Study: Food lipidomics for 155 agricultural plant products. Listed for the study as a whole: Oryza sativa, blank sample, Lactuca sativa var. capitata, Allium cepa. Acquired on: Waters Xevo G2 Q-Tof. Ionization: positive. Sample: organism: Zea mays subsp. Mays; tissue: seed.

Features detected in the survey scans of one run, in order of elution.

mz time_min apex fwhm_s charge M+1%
239.1266 12.51 5.5e2 2 - -
384.3454 12.51 5.5e2 2 - -
371.3139 12.52 1.0e3 6 - -
450.3541 12.52 6.0e2 3 - -
400.3498 12.52 6.0e2 3 - -
477.3657 12.53 7.2e2 3 - -
399.3356 12.53 6.9e2 4 - -
428.3825 12.53 1.0e3 4 - -
449.3429 12.53 9.0e2 6 - -
267.1476 12.53 7.1e2 2 - -
207.1584 12.53 7.0e2 3 - -
421.3224 12.53 6.6e2 2 - -
190.9654 12.53 5.8e2 2 - -
902.8007 12.53 5.5e2 4 1 57
169.0899 12.54 9.7e2 2 - -
898.7757 12.54 7.2e2 4 - -
413.2524 12.54 6.3e2 2 - -
338.3390 12.54 5.8e2 4 - -
103.1163 12.54 8.2e2 3 - -
1044.9876 12.54 7.9e2 3 - -
279.1600 12.55 1.9e3 3 - -
205.0876 12.55 1.0e3 4 - -
1018.9705 12.55 9.5e2 4 - -
857.7333 12.55 8.2e2 4 - -
413.2711 12.55 5.4e2 4 - -
193.1436 12.55 1.2e3 3 - -
399.3535 12.55 5.9e2 2 - -
255.1233 12.55 5.8e2 3 - -
1019.9751 12.56 7.2e2 10 - -
279.1557 12.56 1.8e3 1 - -
190.9582 12.56 1.4e3 13 - -
1071.9995 12.56 7.8e2 3 - -
171.1504 12.57 1.3e3 5 - -
371.3126 12.57 9.4e2 2 - -
695.4519 12.57 8.1e2 3 - -
155.1064 12.57 6.2e2 3 - -
165.0887 12.58 5.5e2 3 - -
195.1328 12.58 9.3e2 2 - -
135.0991 12.58 6.8e2 2 - -
171.1358 12.58 6.3e2 2 - -
427.3773 12.59 2.1e3 15 - -
151.0970 12.59 1.0e3 10 - -
1072.9927 12.59 6.9e2 3 - -
900.7869 12.59 5.5e2 7 - -
280.1662 12.59 5.5e2 2 - -
444.4084 12.59 8.5e2 7 - -
260.1442 12.59 6.7e2 2 - -
211.1297 12.59 6.7e2 3 - -
279.1590 12.60 2.2e3 7 - -
101.0594 12.60 8.8e2 3 - -
1072.0156 12.60 6.8e2 2 - -
279.1724 12.60 6.4e2 2 - -
229.1366 12.61 9.4e2 3 - -
267.1597 12.61 6.6e2 2 - -
211.1355 12.61 8.0e2 2 - -
255.1615 12.61 7.1e2 12 - -
1046.0218 12.61 6.2e2 3 - -
371.3188 12.62 8.3e2 2 - -
139.0501 12.62 7.0e2 2 - -
215.1253 12.62 6.1e2 2 - -
226.1827 12.62 6.0e2 4 - -
164.9572 12.62 5.8e2 3 - -
421.3341 12.62 5.5e2 2 - -
898.7652 12.62 7.3e2 3 - -
157.0886 12.62 9.7e2 1 - -
691.5072 12.62 7.2e2 2 - -
251.1267 12.63 6.6e2 3 - -
719.4602 12.63 5.5e2 3 - -
213.1094 12.63 8.2e2 2 - -
413.2609 12.63 7.8e2 5 - -
102.0894 12.63 6.9e2 2 - -
207.1615 12.63 6.8e2 4 - -
114.0912 12.63 6.1e2 3 - -
253.1430 12.63 5.5e2 7 - -
309.2285 12.64 5.9e2 3 - -
902.8204 12.65 9.3e2 2 - -
169.0816 12.65 8.7e2 2 - -
274.1686 12.65 6.3e2 4 - -
279.1621 12.65 1.8e3 3 - -
205.0855 12.65 7.4e2 4 - -
179.1264 12.65 5.7e2 2 - -
898.7878 12.65 1.1e3 4 - -
876.8038 12.65 1.0e3 1 1 57
156.1134 12.65 6.8e2 6 - -
209.1162 12.65 5.6e2 2 - -
171.1002 12.65 5.6e2 3 - -
251.1873 12.66 1.7e3 6 - -
413.2664 12.66 6.6e2 5 - -
691.5169 12.66 6.3e2 2 - -
213.1160 12.66 6.5e2 2 - -
901.8089 12.66 5.9e2 5 - -
229.1439 12.67 6.5e2 3 - -
714.5103 12.67 9.7e2 2 - -
267.1553 12.67 5.9e2 2 - -
293.1766 12.67 5.5e2 3 - -
691.5049 12.68 8.1e2 6 - -
171.1444 12.68 9.3e2 2 - -
185.1192 12.68 7.4e2 2 - -
151.0995 12.69 1.1e3 3 - -
107.0690 12.69 8.2e2 3 - -
902.8077 12.69 6.6e2 1 1 52
167.1086 12.69 5.7e2 5 - -
171.1046 12.69 6.9e2 2 - -
421.3178 12.69 9.4e2 2 - -
157.0882 12.70 6.0e2 2 - -
715.5166 12.70 7.0e2 2 - -
101.0612 12.70 6.1e2 1 - -
246.1676 12.70 6.1e2 3 - -
427.3719 12.71 1.9e3 1 - -
449.3335 12.71 7.0e2 3 - -
171.1503 12.71 1.2e3 5 - -
272.1446 12.71 5.9e2 1 - -
392.2855 12.72 1.9e3 8 - -
371.3130 12.72 8.7e2 6 - -
255.1210 12.72 8.6e2 2 - -
102.0882 12.72 7.0e2 3 - -
198.1580 12.72 6.5e2 2 - -
393.2819 12.72 5.6e2 2 - -
274.1650 12.72 5.5e2 2 - -
413.2709 12.72 8.1e2 3 - -
444.3957 12.72 8.0e2 3 - -
441.3039 12.72 6.2e2 2 - -
255.1579 12.74 7.7e2 6 - -
211.0981 12.74 5.7e2 1 - -
209.1192 12.74 6.5e2 3 - -
237.1516 12.74 6.0e2 6 - -
130.1587 12.74 5.7e2 8 - -
244.1558 12.74 5.6e2 2 - -
260.1525 12.74 5.6e2 7 - -
690.5043 12.75 1.7e3 2 - -
309.2266 12.75 6.3e2 7 - -
715.5054 12.75 5.5e2 6 - -
719.4594 12.75 7.1e2 5 - -
149.0227 12.76 1.9e3 6 - -
427.3743 12.76 8.9e2 3 - -
267.1570 12.76 7.5e2 4 - -
243.1281 12.76 5.8e2 1 - -
714.5024 12.76 1.9e3 2 - -
251.1842 12.76 1.5e3 4 - -
199.1323 12.76 8.3e2 1 - -
716.5206 12.76 8.0e2 3 - -
201.1133 12.77 7.8e2 4 - -
223.1295 12.77 7.4e2 2 - -
228.1257 12.77 7.2e2 1 - -
211.1325 12.77 1.0e3 8 - -
260.1438 12.77 6.9e2 2 - -
171.1465 12.78 1.7e3 3 - -
141.0913 12.78 7.2e2 6 - -
413.2676 12.78 5.7e2 2 - -
691.5053 12.78 1.0e3 1 - -
190.9586 12.79 1.4e3 5 - -
101.0593 12.79 9.1e2 1 - -
244.1517 12.79 7.2e2 3 - -
251.1879 12.79 1.4e3 2 - -
253.1459 12.79 9.5e2 2 - -
215.1318 12.79 7.3e2 3 - -
213.1514 12.79 5.8e2 2 - -
690.5030 12.80 2.0e3 4 - -
279.1575 12.80 1.7e3 7 - -
392.2891 12.80 1.1e3 3 - -
229.1014 12.80 5.9e2 2 - -
714.5098 12.80 1.7e3 4 - -
309.2201 12.80 9.9e2 1 - -
255.1604 12.80 8.6e2 4 - -
695.4564 12.80 7.0e2 7 - -
258.1328 12.80 5.8e2 1 - -
213.1113 12.81 7.3e2 8 - -
227.1274 12.82 1.8e3 9 1 14
195.1214 12.82 9.5e2 6 - -
111.0818 12.82 8.2e2 2 - -
215.1244 12.82 7.4e2 6 - -
182.1917 12.82 6.6e2 2 - -
225.1035 12.82 1.2e3 2 - -
274.1670 12.83 8.8e2 3 - -
209.1165 12.83 7.7e2 3 - -
716.5269 12.83 7.3e2 5 - -
127.0775 12.83 5.7e2 1 - -
171.1509 12.83 1.2e3 2 - -
102.0947 12.83 5.6e2 3 - -
271.1554 12.83 8.2e2 3 - -
115.0883 12.83 6.5e2 1 - -
195.1377 12.83 5.8e2 1 - -
188.9581 12.84 2.2e3 35 - -
229.1455 12.84 1.0e3 4 - -
185.1173 12.84 8.5e2 10 - -
151.0998 12.84 6.8e2 1 - -
244.1570 12.84 6.0e2 3 - -
190.9578 12.84 1.4e3 4 - -
183.1014 12.84 1.3e3 6 - -
165.0953 12.84 6.6e2 3 - -
691.5054 12.85 1.0e3 2 - -
195.1032 12.85 5.7e2 2 - -
193.1433 12.85 1.3e3 3 - -
139.0498 12.85 7.3e2 3 - -
258.1651 12.85 6.6e2 1 - -
146.9859 12.86 8.1e2 2 - -
207.1580 12.86 8.1e2 7 - -
288.1839 12.86 7.1e2 5 - -
171.1496 12.86 1.0e3 3 - -
716.5111 12.86 5.6e2 1 - -
171.1039 12.87 7.8e2 3 - -
209.1130 12.87 7.4e2 2 - -
146.9753 12.87 6.7e2 2 - -
269.1393 12.87 6.6e2 5 - -
197.0798 12.87 5.6e2 3 - -
102.0930 12.87 8.5e2 3 - -
101.0602 12.87 7.3e2 6 - -
714.5007 12.88 1.3e3 3 - -
246.1722 12.88 7.8e2 3 - -
260.1477 12.88 1.0e3 6 - -
251.1845 12.89 1.2e3 6 - -
211.0994 12.89 7.9e2 6 - -
195.1389 12.89 6.1e2 2 - -
274.1617 12.89 5.8e2 3 - -
173.0828 12.89 5.7e2 3 - -
190.9573 12.90 2.0e3 20 - -
225.1107 12.90 1.4e3 6 - -
226.1799 12.90 6.7e2 3 - -
164.9574 12.90 6.1e2 4 - -
213.1134 12.91 1.0e3 5 1 20
119.0900 12.91 8.1e2 2 - -
690.5056 12.91 1.5e3 3 - -
151.0974 12.91 1.0e3 6 - -
157.0864 12.91 9.4e2 4 - -
243.1249 12.91 7.1e2 3 - -
169.1223 12.91 6.8e2 2 - -
304.1732 12.91 6.8e2 3 - -
392.2876 12.91 6.7e2 5 - -
714.5117 12.92 1.0e3 4 - -
156.0778 12.92 8.9e2 6 - -
205.0830 12.92 7.4e2 4 - -
241.1411 12.92 7.3e2 11 - -
193.1389 12.92 6.3e2 4 - -
251.1889 12.92 1.3e3 2 - -
213.1466 12.92 5.7e2 3 - -
288.1790 12.92 7.2e2 2 - -
211.1331 12.93 1.5e3 10 - -
197.1172 12.93 7.7e2 8 - -
127.0764 12.93 6.8e2 2 - -
133.0980 12.93 5.6e2 4 - -
272.1473 12.93 5.5e2 1 - -
167.1064 12.93 1.1e3 9 - -
105.9499 12.94 9.0e2 1 - -
245.1389 12.94 6.3e2 2 - -
153.0908 12.94 6.1e2 7 - -
205.0890 12.94 5.5e2 6 - -
183.1011 12.94 1.4e3 6 - -
121.1013 12.94 6.5e2 1 - -
181.0859 12.94 5.6e2 1 - -
690.5128 12.95 1.0e3 3 - -
225.1090 12.95 9.0e2 2 - -
185.1182 12.95 7.7e2 3 - -
260.1491 12.95 7.6e2 2 - -
213.1482 12.95 7.5e2 3 - -
255.1591 12.95 7.3e2 3 - -
197.1147 12.95 6.1e2 2 - -
195.1233 12.95 5.5e2 1 - -
157.0820 12.95 1.4e3 1 - -
229.1433 12.95 1.3e3 11 - -
253.1427 12.95 7.1e2 2 - -
267.1221 12.96 6.9e2 7 - -
186.0434 12.96 5.8e2 2 - -
716.5265 12.96 5.4e2 3 - -
155.1041 12.96 6.1e2 3 - -
262.1644 12.96 5.6e2 2 - -
171.0996 12.97 8.6e2 2 - -
245.1428 12.97 6.0e2 3 - -
211.1359 12.97 1.7e3 2 - -
185.0825 12.97 8.2e2 4 - -
195.1408 12.97 7.5e2 2 - -
137.0948 12.97 7.1e2 3 - -
119.0913 12.97 5.8e2 2 - -
391.2889 12.98 9.8e2 2 - -
215.1212 12.98 8.0e2 1 - -
195.1026 12.98 6.3e2 4 - -
207.1623 12.98 6.0e2 4 - -
197.1168 12.99 7.4e2 3 - -
279.1625 12.99 7.7e2 2 - -
267.1275 12.99 6.7e2 3 - -
187.0961 12.99 6.5e2 10 - -
198.1552 12.99 5.5e2 2 - -
213.1110 12.99 9.5e2 2 - -
225.1110 13.00 9.3e2 6 - -
171.1020 13.00 8.2e2 12 - -
255.1620 13.00 6.6e2 2 - -
245.1318 13.00 5.7e2 3 - -
115.0720 13.00 1.0e3 2 - -
228.1982 13.00 1.0e3 6 - -
253.1448 13.01 1.4e3 6 - -
288.1832 13.01 8.1e2 8 - -
391.2828 13.01 8.2e2 7 - -
121.1202 13.01 6.7e2 3 - -
170.1289 13.02 1.7e3 24 - -
153.0874 13.02 8.1e2 4 - -
181.1225 13.02 8.0e2 4 - -
244.1518 13.02 6.1e2 8 - -
271.1547 13.02 5.7e2 5 - -
213.1091 13.02 1.1e3 1 - -
262.1655 13.02 9.9e2 4 - -
241.1459 13.02 6.4e2 3 - -
139.0455 13.02 6.4e2 3 - -
125.9840 13.02 6.2e2 3 - -
156.0759 13.03 7.5e2 5 - -
151.0991 13.03 8.6e2 2 - -
119.0913 13.03 8.5e2 7 - -
195.0991 13.03 8.4e2 5 - -
279.1556 13.04 8.5e2 2 - -
119.0874 13.04 6.7e2 11 - -
227.0843 13.04 5.5e2 5 - -
229.1498 13.05 5.5e2 4 - -
267.1158 13.06 1.0e3 6 - -
187.1292 13.06 7.6e2 5 - -
213.1519 13.06 7.2e2 6 - -
260.1514 13.07 1.0e3 5 - -
211.0994 13.07 9.6e2 4 - -
246.1683 13.07 6.9e2 5 - -
237.1520 13.07 5.5e2 9 - -
167.1084 13.08 9.2e2 8 - -
274.1697 13.09 8.8e2 6 - -
690.5016 13.09 7.2e2 4 - -
267.1610 13.09 6.8e2 9 - -
318.1817 13.09 5.9e2 3 - -
251.1880 13.10 1.1e3 9 - -
241.1357 13.10 8.8e2 4 - -
245.1357 13.10 8.5e2 10 - -
134.1159 13.10 7.6e2 5 - -
228.1942 13.10 7.3e2 4 - -
165.0904 13.10 6.4e2 7 - -
267.1223 13.11 9.3e2 7 - -
239.1280 13.11 7.3e2 6 - -
288.1389 13.11 6.6e2 4 - -
229.1431 13.12 1.3e3 6 - -
171.0990 13.12 1.1e3 7 - -
139.0510 13.12 7.6e2 7 - -
195.1015 13.12 7.1e2 13 - -
127.0745 13.12 6.8e2 2 - -
130.1597 13.12 5.7e2 3 - -
228.1302 13.12 5.5e2 4 - -
213.1483 13.12 7.7e2 14 - -
147.9823 13.12 5.9e2 4 - -
197.1158 13.13 1.2e3 7 - -
288.1798 13.13 8.9e2 21 - -
181.0838 13.14 1.1e3 4 - -
271.1560 13.14 9.7e2 13 - -
269.1366 13.14 8.3e2 12 - -
255.1572 13.14 8.3e2 7 - -
149.9352 13.15 1.3e3 9 - -
187.0971 13.15 7.9e2 21 - -
243.1244 13.15 7.1e2 6 - -
195.1403 13.15 7.0e2 4 - -
139.0469 13.15 7.0e2 3 - -
119.0852 13.15 6.5e2 12 - -
255.1223 13.16 7.1e2 3 - -
272.1468 13.16 5.9e2 3 - -
164.0123 13.17 7.5e2 10 - -
129.1029 13.18 1.2e3 7 - -
155.1071 13.18 1.0e3 42 - -
171.1486 13.18 9.8e2 14 - -
269.1413 13.20 1.0e3 9 - -
139.0521 13.20 9.6e2 3 - -
215.1278 13.20 6.6e2 14 - -
147.9800 13.20 6.1e2 3 - -
237.1412 13.20 5.9e2 4 - -
246.1727 13.21 6.7e2 10 - -
279.1607 13.22 6.5e2 8 - -
276.1459 13.22 6.0e2 6 - -
155.0679 13.22 5.7e2 5 - -
181.1256 13.23 5.8e2 8 - -
229.1445 13.24 1.3e3 31 - -
267.1145 13.24 9.1e2 2 - -
171.1043 13.24 6.6e2 7 - -
193.1234 13.24 5.6e2 6 - -
157.0851 13.25 1.3e3 11 - -
262.1666 13.25 7.7e2 7 - -
245.1406 13.25 6.9e2 8 - -
141.0877 13.25 6.7e2 7 - -
318.1902 13.25 5.5e2 6 - -
267.1510 13.26 7.8e2 11 - -
243.1207 13.27 5.9e2 8 - -
111.0818 13.27 5.7e2 5 - -
105.9541 13.28 1.5e3 16 - -
141.0913 13.28 7.8e2 32 - -
101.0601 13.28 5.5e2 11 - -
195.1222 13.29 7.2e2 3 - -
251.1885 13.30 6.8e2 6 - -
199.0959 13.30 6.2e2 3 - -
188.9585 13.31 1.5e3 16 - -
239.1281 13.31 7.9e2 8 - -
201.1123 13.32 1.0e3 16 - -
391.2732 13.32 7.9e2 3 - -
302.1916 13.32 6.7e2 13 - -
251.1226 13.32 6.1e2 5 - -
260.1454 13.33 1.1e3 14 - -
255.1211 13.33 9.4e2 4 - -
195.1249 13.33 8.4e2 3 - -
171.1004 13.33 1.0e3 6 - -
245.1413 13.34 6.3e2 3 - -
228.1985 13.35 9.3e2 6 - -
151.0948 13.35 6.8e2 8 - -
197.1520 13.35 6.0e2 6 - -
